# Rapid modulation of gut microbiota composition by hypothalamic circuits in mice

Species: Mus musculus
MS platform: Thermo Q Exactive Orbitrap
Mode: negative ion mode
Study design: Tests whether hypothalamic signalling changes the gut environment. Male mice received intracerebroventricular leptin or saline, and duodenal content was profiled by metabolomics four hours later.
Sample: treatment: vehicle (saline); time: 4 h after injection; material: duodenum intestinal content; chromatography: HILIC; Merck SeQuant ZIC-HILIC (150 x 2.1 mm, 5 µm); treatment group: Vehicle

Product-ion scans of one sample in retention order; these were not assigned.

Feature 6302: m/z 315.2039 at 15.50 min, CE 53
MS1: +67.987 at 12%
m=55.9850 h=45
m=81.9385 h=52
m=91.9929 h=100
m=168.0273 h=58

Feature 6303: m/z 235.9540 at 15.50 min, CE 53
m=61.9884 h=100
m=65.0239 h=13
m=91.9931 h=14
m=125.1469 h=13
m=195.1079 h=14
m=196.8765 h=15
m=199.1005 h=16

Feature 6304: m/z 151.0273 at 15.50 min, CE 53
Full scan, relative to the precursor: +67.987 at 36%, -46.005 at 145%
m=52.1578 h=52
m=54.7976 h=51
m=61.1311 h=49
m=111.2629 h=59
m=127.5995 h=60
m=139.8731 h=54
m=146.5522 h=65
m=151.0273 h=100

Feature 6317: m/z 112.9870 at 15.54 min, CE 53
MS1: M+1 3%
m=68.9959 h=100
m=108.9140 h=1
m=112.9869 h=3

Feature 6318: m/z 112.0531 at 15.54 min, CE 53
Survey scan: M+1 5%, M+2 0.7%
m=56.8764 h=1
m=71.6650 h=2
m=73.3974 h=1
m=103.7795 h=1
m=112.0532 h=100

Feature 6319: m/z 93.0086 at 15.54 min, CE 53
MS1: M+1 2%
m=50.3085 h=86
m=51.2915 h=83
m=51.8678 h=80
m=52.9702 h=85
m=56.8779 h=84
m=65.0148 h=100
m=65.8090 h=82
m=67.3518 h=82
m=81.8551 h=90
m=88.7032 h=96

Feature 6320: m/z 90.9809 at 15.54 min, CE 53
m=60.9427 h=100
m=63.0202 h=75
m=69.7669 h=91
m=83.4434 h=96

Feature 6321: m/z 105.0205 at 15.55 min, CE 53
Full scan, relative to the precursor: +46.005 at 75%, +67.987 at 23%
m=59.0138 h=100
m=75.0088 h=22
m=81.1076 h=18
m=91.9929 h=24

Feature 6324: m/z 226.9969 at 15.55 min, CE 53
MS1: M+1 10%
m=59.9092 h=21
m=77.9442 h=22
m=78.9229 h=21
m=91.9896 h=100
m=202.2295 h=30

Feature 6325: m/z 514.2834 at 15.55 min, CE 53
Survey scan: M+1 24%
m=53.3124 h=10
m=57.7843 h=11
m=59.4074 h=10
m=59.5792 h=11
m=67.4827 h=10
m=79.9578 h=100
m=91.9912 h=15
m=108.2425 h=12
m=116.6945 h=10
m=306.3900 h=14
m=514.2845 h=53

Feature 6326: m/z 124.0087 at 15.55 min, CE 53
m=62.0412 h=14
m=66.9618 h=15
m=67.0627 h=15
m=79.9579 h=100
m=86.0143 h=17
m=124.0089 h=33

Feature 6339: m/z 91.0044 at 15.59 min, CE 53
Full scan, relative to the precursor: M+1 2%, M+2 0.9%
m=69.7734 h=100
m=82.5727 h=88

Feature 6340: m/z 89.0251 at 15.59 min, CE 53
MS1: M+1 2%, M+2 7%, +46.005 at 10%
m=58.2176 h=2
m=64.9727 h=2
m=66.6839 h=2
m=89.0252 h=100

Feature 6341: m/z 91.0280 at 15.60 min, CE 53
m=65.5342 h=98
m=79.9919 h=100

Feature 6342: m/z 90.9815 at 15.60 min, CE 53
m=50.7824 h=87
m=54.8453 h=91
m=54.9436 h=100
m=67.3481 h=88

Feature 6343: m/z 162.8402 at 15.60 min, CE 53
m=50.0858 h=53
m=51.3788 h=44
m=61.9885 h=63
m=64.9207 h=48
m=71.4101 h=52
m=157.3264 h=61
m=162.8411 h=100

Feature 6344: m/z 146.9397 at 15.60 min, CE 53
m=61.9883 h=100

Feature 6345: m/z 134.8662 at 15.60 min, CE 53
m=65.0146 h=49
m=66.0099 h=16
m=89.0253 h=26
m=91.9923 h=14
m=92.0262 h=100
m=118.8575 h=11
m=134.8668 h=32

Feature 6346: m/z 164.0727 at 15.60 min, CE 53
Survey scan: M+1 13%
m=59.9868 h=46
m=88.9632 h=46
m=91.9912 h=100
m=110.9026 h=44

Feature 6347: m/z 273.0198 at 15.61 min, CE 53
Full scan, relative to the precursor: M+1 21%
m=54.0081 h=29
m=68.9961 h=100
m=82.4281 h=36
m=172.2329 h=36

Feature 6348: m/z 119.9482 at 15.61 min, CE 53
m=50.4185 h=29
m=53.2203 h=22
m=60.0828 h=25
m=61.3965 h=26
m=61.9884 h=100
m=76.6710 h=26
m=83.3370 h=25
m=91.4970 h=26

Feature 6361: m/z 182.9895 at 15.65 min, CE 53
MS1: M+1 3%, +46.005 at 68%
m=68.9959 h=100
m=112.9872 h=26

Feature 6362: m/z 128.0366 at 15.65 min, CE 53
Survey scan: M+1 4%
m=50.1856 h=4
m=52.4897 h=5
m=58.1629 h=5
m=65.0623 h=5
m=71.5645 h=5
m=75.8622 h=6
m=91.9900 h=10
m=128.0368 h=100

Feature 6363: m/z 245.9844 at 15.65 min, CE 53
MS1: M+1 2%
m=61.9883 h=100
m=91.9920 h=3
m=135.1370 h=2
m=184.9896 h=3

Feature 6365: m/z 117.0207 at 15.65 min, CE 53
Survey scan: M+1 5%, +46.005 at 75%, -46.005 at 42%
m=54.4035 h=11
m=54.7996 h=11
m=59.2306 h=11
m=73.0297 h=100
m=91.9925 h=20
m=104.5005 h=13
m=117.0203 h=25

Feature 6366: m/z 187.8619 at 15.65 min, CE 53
m=61.9884 h=100
m=138.8790 h=15
m=141.8701 h=51
m=159.8803 h=35

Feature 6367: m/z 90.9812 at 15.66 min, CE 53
m=56.7240 h=72
m=61.1966 h=80
m=70.1247 h=100
m=72.0856 h=97
m=75.8953 h=81
m=83.8020 h=92

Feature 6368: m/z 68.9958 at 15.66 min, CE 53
m=57.1671 h=98
m=62.2182 h=100

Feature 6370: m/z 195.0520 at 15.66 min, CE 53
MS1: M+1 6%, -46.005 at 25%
m=59.0139 h=90
m=91.9891 h=81
m=91.9941 h=77
m=96.9612 h=100
m=118.0124 h=59
m=152.1449 h=72
m=163.7948 h=60
m=185.9645 h=64

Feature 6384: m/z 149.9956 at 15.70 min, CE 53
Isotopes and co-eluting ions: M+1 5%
m=56.9565 h=48
m=88.0148 h=47
m=91.9926 h=60
m=99.9036 h=46
m=149.9958 h=100

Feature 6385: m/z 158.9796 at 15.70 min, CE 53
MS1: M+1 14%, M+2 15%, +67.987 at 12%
m=91.9874 h=20
m=91.9924 h=42
m=102.9901 h=100
m=130.9850 h=61
m=132.0060 h=22

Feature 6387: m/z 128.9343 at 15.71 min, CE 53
m=56.9636 h=23
m=59.6277 h=29
m=84.9438 h=100
m=106.7620 h=29

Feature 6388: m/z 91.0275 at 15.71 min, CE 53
m=51.0105 h=63
m=54.9357 h=60
m=58.0856 h=63
m=59.0863 h=75
m=60.0352 h=63
m=60.0378 h=82
m=60.0555 h=65
m=60.0590 h=74
m=64.0313 h=91
m=65.0686 h=71
m=65.9341 h=80
m=69.0698 h=82
m=71.0465 h=68
m=77.9186 h=80
m=80.8687 h=100
m=82.0652 h=88
m=87.9929 h=66

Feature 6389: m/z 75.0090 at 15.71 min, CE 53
m=51.9769 h=8
m=54.6069 h=8
m=62.9988 h=14
m=66.7820 h=10
m=75.0090 h=100

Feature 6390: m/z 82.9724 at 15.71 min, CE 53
m=50.2633 h=98
m=52.2624 h=100

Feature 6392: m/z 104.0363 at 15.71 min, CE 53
m=71.7938 h=46
m=72.0095 h=71
m=74.0248 h=100
m=76.6084 h=50
m=104.0364 h=77

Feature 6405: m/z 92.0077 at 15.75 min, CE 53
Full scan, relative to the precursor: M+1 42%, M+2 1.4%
m=61.3187 h=96
m=65.3385 h=91
m=65.3436 h=92
m=69.5190 h=92
m=80.2602 h=100

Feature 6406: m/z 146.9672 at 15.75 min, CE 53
m=61.9884 h=100
m=91.9909 h=2

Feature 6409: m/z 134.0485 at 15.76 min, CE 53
m=91.9903 h=17
m=92.0263 h=16
m=107.0376 h=28
m=134.0490 h=100

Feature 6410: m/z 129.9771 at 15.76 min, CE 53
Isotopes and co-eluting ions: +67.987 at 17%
m=56.9492 h=7
m=61.9883 h=100
m=88.0411 h=9
m=115.0853 h=8

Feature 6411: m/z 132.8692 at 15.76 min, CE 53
m=68.9959 h=76
m=71.0140 h=100
m=72.9933 h=25
m=115.0052 h=82
m=132.8692 h=56

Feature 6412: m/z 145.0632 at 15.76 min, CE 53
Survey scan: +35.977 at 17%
m=53.0995 h=84
m=56.0533 h=86
m=58.7351 h=80
m=61.0089 h=100
m=65.5085 h=100
m=83.5595 h=88
m=104.2747 h=98
m=139.3084 h=99

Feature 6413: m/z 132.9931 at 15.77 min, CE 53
m=68.9959 h=100
m=71.0141 h=86
m=72.9934 h=27
m=115.0051 h=74

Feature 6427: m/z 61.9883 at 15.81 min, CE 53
m=61.9884 h=100

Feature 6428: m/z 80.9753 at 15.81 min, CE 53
m=55.1951 h=100
m=69.8104 h=97

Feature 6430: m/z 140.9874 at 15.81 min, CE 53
m=51.9682 h=82
m=56.2379 h=88
m=57.4793 h=72
m=74.7064 h=100
m=75.4087 h=94

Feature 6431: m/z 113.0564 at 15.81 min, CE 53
m=68.9959 h=100
m=71.8899 h=1
m=102.9108 h=1
m=113.0564 h=2

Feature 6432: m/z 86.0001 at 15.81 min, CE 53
m=57.4929 h=22
m=75.9772 h=23
m=77.3538 h=20
m=84.4995 h=24
m=86.0004 h=100

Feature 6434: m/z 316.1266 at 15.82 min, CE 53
m=61.9884 h=100
m=71.9288 h=39
m=81.0465 h=62
m=91.9920 h=49

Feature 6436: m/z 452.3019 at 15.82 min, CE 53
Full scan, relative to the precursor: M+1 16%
m=50.1172 h=25
m=59.4439 h=22
m=63.4978 h=26
m=69.2800 h=27
m=89.3816 h=23
m=91.9900 h=100
m=100.7169 h=26
m=217.5812 h=30
m=237.8655 h=32
m=247.7331 h=28

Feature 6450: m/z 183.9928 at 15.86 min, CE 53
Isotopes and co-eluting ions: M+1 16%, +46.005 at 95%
m=54.9824 h=8
m=68.9959 h=100
m=69.9993 h=48
m=104.8748 h=9
m=113.9904 h=26

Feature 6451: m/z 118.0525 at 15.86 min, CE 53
m=56.0143 h=20
m=72.0094 h=37
m=74.0251 h=100
m=91.9915 h=77

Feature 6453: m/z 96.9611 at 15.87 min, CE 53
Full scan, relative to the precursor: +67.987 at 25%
m=63.0104 h=3
m=78.9595 h=24
m=79.9578 h=33
m=96.9611 h=100

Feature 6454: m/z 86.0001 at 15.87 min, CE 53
m=56.9694 h=100
m=58.9173 h=81
m=60.1641 h=91

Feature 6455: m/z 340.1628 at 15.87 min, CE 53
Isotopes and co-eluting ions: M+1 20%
m=52.9140 h=63
m=81.0462 h=79
m=91.9928 h=94
m=109.1329 h=82
m=123.9565 h=100

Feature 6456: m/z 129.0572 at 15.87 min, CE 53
m=70.0988 h=20
m=78.9240 h=25
m=84.9438 h=100
m=91.9912 h=35
m=122.1177 h=23

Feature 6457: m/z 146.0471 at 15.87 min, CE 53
m=61.9885 h=52
m=87.9780 h=52
m=91.9886 h=95
m=91.9935 h=100
m=93.9940 h=57
m=99.8536 h=58
m=140.1514 h=50

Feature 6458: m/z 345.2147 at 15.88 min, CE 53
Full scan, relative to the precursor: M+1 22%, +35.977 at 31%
m=65.9062 h=54
m=91.9939 h=100
m=99.8614 h=61
m=106.0516 h=67
m=121.8392 h=64
m=164.9322 h=67
m=168.9082 h=68
m=312.8529 h=78

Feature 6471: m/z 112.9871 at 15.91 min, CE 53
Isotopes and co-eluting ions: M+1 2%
m=53.0132 h=1
m=60.0701 h=1
m=68.9958 h=100
m=112.9871 h=4

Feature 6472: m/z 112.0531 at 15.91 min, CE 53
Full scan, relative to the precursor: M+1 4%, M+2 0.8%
m=59.7752 h=2
m=68.0020 h=2
m=107.6653 h=2
m=112.0530 h=100

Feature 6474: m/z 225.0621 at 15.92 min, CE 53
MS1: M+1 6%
m=57.8040 h=73
m=61.2462 h=69
m=71.7339 h=74
m=86.6653 h=62
m=91.9891 h=100
m=118.2939 h=68
m=175.6346 h=77

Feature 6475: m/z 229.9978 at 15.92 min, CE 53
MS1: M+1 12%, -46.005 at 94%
m=68.9958 h=100
m=69.9995 h=21
m=74.9171 h=7
m=91.9910 h=11
m=112.9871 h=16
m=113.9909 h=18

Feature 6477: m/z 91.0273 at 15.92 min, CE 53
m=50.3685 h=82
m=52.4238 h=83
m=65.5221 h=82
m=65.6129 h=87
m=77.8539 h=81
m=83.9815 h=100

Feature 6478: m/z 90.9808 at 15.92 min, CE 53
m=52.5066 h=81
m=60.9511 h=82
m=82.7783 h=99
m=85.5718 h=100
m=86.0386 h=86

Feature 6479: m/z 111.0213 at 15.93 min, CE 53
m=59.0740 h=29
m=78.9594 h=42
m=91.9906 h=82
m=111.0215 h=100

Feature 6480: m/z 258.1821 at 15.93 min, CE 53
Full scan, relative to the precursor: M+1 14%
m=67.5188 h=42
m=91.9909 h=100
m=94.2304 h=43
m=173.3551 h=46
m=221.9026 h=43

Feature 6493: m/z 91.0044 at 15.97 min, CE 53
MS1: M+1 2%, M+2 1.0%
m=53.6918 h=78
m=66.5784 h=97
m=70.0398 h=91
m=70.9148 h=100

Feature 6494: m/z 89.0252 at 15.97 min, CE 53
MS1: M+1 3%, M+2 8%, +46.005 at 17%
m=57.0885 h=2
m=71.0139 h=5
m=74.9296 h=2
m=89.0252 h=100

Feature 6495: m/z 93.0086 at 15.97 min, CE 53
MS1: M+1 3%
m=65.0149 h=88
m=67.4440 h=74
m=72.9648 h=76
m=93.0105 h=100

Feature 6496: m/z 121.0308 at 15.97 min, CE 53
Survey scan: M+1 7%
m=53.8821 h=38
m=56.7920 h=37
m=56.7995 h=31
m=65.6263 h=38
m=78.5953 h=51
m=87.5154 h=51
m=91.7043 h=37
m=106.9965 h=45
m=107.8655 h=44
m=112.2415 h=44
m=114.6666 h=41
m=121.0308 h=100

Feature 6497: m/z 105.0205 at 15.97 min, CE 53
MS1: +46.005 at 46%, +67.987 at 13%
m=52.6542 h=9
m=59.0137 h=100
m=63.5378 h=11
m=70.9597 h=10
m=81.7862 h=11
m=91.9918 h=18

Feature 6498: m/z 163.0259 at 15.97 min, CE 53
m=56.8039 h=38
m=57.4081 h=36
m=60.4921 h=39
m=89.0818 h=42
m=91.9901 h=100
m=112.4865 h=38
m=115.8197 h=44

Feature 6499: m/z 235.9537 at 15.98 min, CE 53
m=59.9485 h=7
m=61.9883 h=100
m=90.0606 h=8
m=91.9917 h=10
m=116.8839 h=8
m=202.8161 h=9

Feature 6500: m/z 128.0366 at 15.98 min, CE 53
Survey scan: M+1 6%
m=70.9302 h=28
m=84.9438 h=100
m=85.0302 h=34
m=118.8650 h=30
m=119.1295 h=28
